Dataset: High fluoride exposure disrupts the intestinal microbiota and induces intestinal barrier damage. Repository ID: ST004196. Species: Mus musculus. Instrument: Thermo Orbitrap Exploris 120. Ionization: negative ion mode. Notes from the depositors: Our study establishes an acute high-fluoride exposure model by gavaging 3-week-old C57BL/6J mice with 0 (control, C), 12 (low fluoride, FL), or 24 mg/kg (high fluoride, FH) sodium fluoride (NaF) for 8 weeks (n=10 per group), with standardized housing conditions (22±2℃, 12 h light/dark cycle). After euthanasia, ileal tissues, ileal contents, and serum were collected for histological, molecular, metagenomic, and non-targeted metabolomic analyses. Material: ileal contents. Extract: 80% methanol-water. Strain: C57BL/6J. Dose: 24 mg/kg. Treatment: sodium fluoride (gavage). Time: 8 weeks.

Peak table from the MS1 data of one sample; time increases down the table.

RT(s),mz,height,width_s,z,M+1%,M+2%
273,795.434,4.4e5,2,-,-,-
273,497.311,9.5e5,5,-,-,-
273,959.511,8.1e5,3,1,27,-
273,89.723,3.7e5,2,-,-,-
274,503.173,2.5e6,2,1,35,-
274,466.244,1.4e6,2,-,-,-
274,489.321,6.6e5,3,-,-,-
274,909.608,6.5e5,3,1,69,-
274,847.511,5.9e5,3,-,-,-
274,399.249,4.5e5,2,-,-,-
274,551.322,4.1e5,3,-,-,-
274,415.234,3.7e5,3,-,-,-
274,440.264,6.3e5,2,-,-,-
274,498.744,6.0e5,3,-,-,-
274,492.332,5.2e5,2,-,-,-
274,244.069,3.7e5,6,-,-,-
274,405.265,3.3e6,2,1,23,-
274,779.439,1.3e6,3,1,44,-
274,655.332,7.1e5,3,-,-,-
274,471.237,5.9e5,3,-,-,-
274,523.199,5.8e5,2,-,-,-
274,331.249,4.0e5,7,-,-,-
274,441.240,4.0e5,2,-,-,-
274,547.326,3.8e5,2,-,-,-
274,493.280,3.6e5,1,-,-,-
275,691.478,7.9e5,1,-,-,-
275,523.327,3.9e5,1,-,-,-
275,461.290,3.9e5,2,-,-,-
275,487.305,2.2e6,3,1,32,-
275,323.199,1.0e6,2,-,-,-
275,387.147,1.0e6,3,1,21,-
275,229.144,5.6e5,4,-,-,-
275,911.499,2.1e6,3,1,54,22
275,109.723,5.7e5,4,-,-,-
275,417.194,4.2e5,6,-,-,-
275,695.509,3.1e6,2,1,44,-
275,453.350,5.5e5,3,-,-,-
275,895.589,5.3e5,2,-,-,-
275,453.208,4.0e5,2,-,-,-
276,90.619,3.1e6,2,-,-,-
